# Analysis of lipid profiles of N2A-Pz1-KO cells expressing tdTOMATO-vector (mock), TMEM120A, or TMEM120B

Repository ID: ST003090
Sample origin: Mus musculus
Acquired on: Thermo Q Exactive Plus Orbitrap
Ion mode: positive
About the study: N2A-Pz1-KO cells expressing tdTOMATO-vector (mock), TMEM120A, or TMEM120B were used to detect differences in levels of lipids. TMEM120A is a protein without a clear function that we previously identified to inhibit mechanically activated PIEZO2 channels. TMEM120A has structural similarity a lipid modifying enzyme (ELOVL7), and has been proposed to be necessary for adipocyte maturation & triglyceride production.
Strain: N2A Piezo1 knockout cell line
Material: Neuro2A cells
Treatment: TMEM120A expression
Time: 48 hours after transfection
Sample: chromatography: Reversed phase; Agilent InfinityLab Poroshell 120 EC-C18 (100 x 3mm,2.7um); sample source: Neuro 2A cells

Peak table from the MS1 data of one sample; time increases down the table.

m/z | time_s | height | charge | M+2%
758.5798 | 753 | 1.6e5 | - | -
713.5091 | 753 | 1.4e5 | - | -
840.5738 | 753 | 1.4e5 | 1 | -
379.3562 | 753 | 1.2e5 | - | -
569.5402 | 753 | 1.0e5 | - | -
599.4271 | 754 | 6.5e5 | 1 | -
742.5596 | 754 | 5.9e5 | 1 | -
705.9256 | 754 | 4.4e5 | - | -
761.5923 | 754 | 2.6e5 | 1 | -
564.6068 | 754 | 1.4e5 | - | -
786.6295 | 754 | 1.3e5 | - | -
534.4871 | 754 | 1.0e5 | - | -
622.5029 | 754 | 9.6e4 | - | -
731.5207 | 754 | 3.4e5 | 1 | -
802.5188 | 754 | 2.3e5 | - | -
752.5398 | 754 | 9.2e4 | - | -
755.5547 | 755 | 4.8e5 | 1 | -
883.5295 | 755 | 2.9e5 | 1 | -
416.4091 | 755 | 1.3e5 | - | -
446.3701 | 755 | 1.1e5 | - | -
628.4560 | 755 | 1.8e5 | - | -
706.9287 | 755 | 1.6e5 | - | -
748.5102 | 755 | 1.3e5 | - | -
631.4492 | 755 | 1.3e5 | - | -
388.2111 | 755 | 1.1e5 | - | -
833.5126 | 756 | 1.1e5 | - | -
388.3202 | 756 | 1.5e5 | - | -
589.5179 | 756 | 1.2e5 | - | -
821.5519 | 756 | 1.1e5 | - | -
566.5133 | 756 | 1.0e5 | - | -
790.5576 | 757 | 7.0e5 | - | -
630.4457 | 757 | 4.5e5 | - | -
399.3461 | 757 | 3.0e5 | 1 | -
828.5579 | 757 | 2.2e5 | 1 | -
395.3987 | 757 | 1.9e5 | - | -
596.4782 | 757 | 1.8e5 | - | -
614.3810 | 757 | 1.5e5 | 2 | -
664.4900 | 757 | 5.2e5 | - | -
393.3330 | 757 | 2.7e5 | 1 | -
321.2782 | 757 | 2.0e5 | - | -
